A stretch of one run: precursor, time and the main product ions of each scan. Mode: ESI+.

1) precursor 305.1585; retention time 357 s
Ion m/z | Abundance [%]
:-: | :-:
305.1557 | 100
252.8672 | 19
115.1174 | 15
275.0882 | 14
229.1088 | 14
177.0687 | 13
303.1961 | 10
269.9005 | 9
230.9268 | 9
291.9057 | 9
212.2400 | 8

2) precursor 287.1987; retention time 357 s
Ion m/z | Abundance [%]
:-: | :-:
287.1977 | 100
260.9138 | 12
220.9887 | 9
233.2189 | 9
81.0676 | 9
264.9259 | 8
240.9188 | 8
269.0311 | 8
242.9122 | 6
199.1651 | 6
244.0971 | 3

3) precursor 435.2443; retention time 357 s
Ion m/z | Abundance [%]
:-: | :-:
419.1852 | 100
244.9003 | 94
233.0895 | 91
376.8580 | 78
196.0667 | 77
270.8807 | 75
311.8757 | 75
362.2914 | 75
376.8932 | 73
277.0058 | 72
333.2944 | 72
427.2491 | 72
331.3471 | 70
344.2871 | 70
398.2500 | 67
409.0528 | 65
361.7049 | 64
324.6832 | 63
270.0678 | 62
218.0985 | 61
322.8041 | 58
345.1794 | 57

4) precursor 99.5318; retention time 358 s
Ion m/z | Abundance [%]
:-: | :-:
88.0227 | 100
79.0169 | 44
97.0293 | 41

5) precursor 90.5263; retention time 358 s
Ion m/z | Abundance [%]
:-: | :-:
88.0223 | 100
79.0178 | 55

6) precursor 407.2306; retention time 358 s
Ion m/z | Abundance [%]
:-: | :-:
407.2325 | 100
405.1664 | 56
279.1104 | 18
196.0642 | 15
388.8896 | 15
368.8833 | 14
369.1370 | 14
403.8582 | 13
229.9066 | 13
242.9329 | 13
386.9022 | 11
352.8703 | 11
240.1350 | 11
357.7552 | 11
276.9023 | 11
234.9313 | 10
233.9370 | 10
292.9065 | 10
367.0323 | 8
320.9095 | 7
332.9868 | 7
350.8782 | 7

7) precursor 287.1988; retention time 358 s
Ion m/z | Abundance [%]
:-: | :-:
287.1982 | 100
237.9288 | 16
143.0936 | 15
285.1937 | 14
274.9177 | 12
220.9364 | 10
192.8643 | 9
189.1666 | 9
228.8926 | 9
284.9064 | 7
269.9121 | 6

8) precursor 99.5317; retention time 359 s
Ion m/z | Abundance [%]
:-: | :-:
97.0293 | 100
79.0198 | 37
89.0200 | 37
97.0061 | 36
88.0098 | 22
86.0284 | 21
88.1237 | 7

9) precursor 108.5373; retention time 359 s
Ion m/z | Abundance [%]
:-: | :-:
98.5112 | 100
90.5272 | 31
89.9645 | 30
93.9469 | 4
98.4468 | 4

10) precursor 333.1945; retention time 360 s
Ion m/z | Abundance [%]
:-: | :-:
333.1988 | 100
168.0533 | 69
327.2117 | 36
159.0478 | 33
115.1146 | 30
131.0016 | 30
226.0673 | 29
331.1862 | 28
205.0337 | 24
238.8911 | 23
311.1869 | 22
314.1020 | 21
282.8924 | 20
209.0278 | 15
223.0536 | 15
214.0763 | 13
249.1198 | 12
247.1383 | 11
258.8781 | 10
330.9205 | 9

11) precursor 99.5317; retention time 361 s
Ion m/z | Abundance [%]
:-: | :-:
88.0225 | 100
97.0283 | 47
79.0155 | 41
87.0009 | 26
96.0096 | 14
91.0267 | 9
96.0308 | 7
82.0108 | 6
84.9602 | 5

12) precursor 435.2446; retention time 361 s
Ion m/z | Abundance [%]
:-: | :-:
419.1747 | 100
394.1515 | 91
313.9112 | 83
376.6699 | 70
325.8228 | 69
386.8849 | 69
352.2024 | 67
307.1190 | 65
383.1628 | 65
240.0606 | 60
406.8871 | 59
149.1355 | 58
304.8297 | 58
408.8562 | 53
394.0154 | 53
177.0670 | 52
301.1644 | 52
290.1906 | 52
419.5155 | 51
270.0969 | 50
426.2475 | 49
225.1558 | 47

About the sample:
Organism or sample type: Homo sapiens
Acquired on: maXis
Study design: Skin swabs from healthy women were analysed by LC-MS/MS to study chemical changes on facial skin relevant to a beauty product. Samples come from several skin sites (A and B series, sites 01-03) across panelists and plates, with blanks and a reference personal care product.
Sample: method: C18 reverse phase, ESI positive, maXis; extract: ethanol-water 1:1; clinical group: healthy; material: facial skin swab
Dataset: Shiseido skin samples
Tags: skin, beauty products
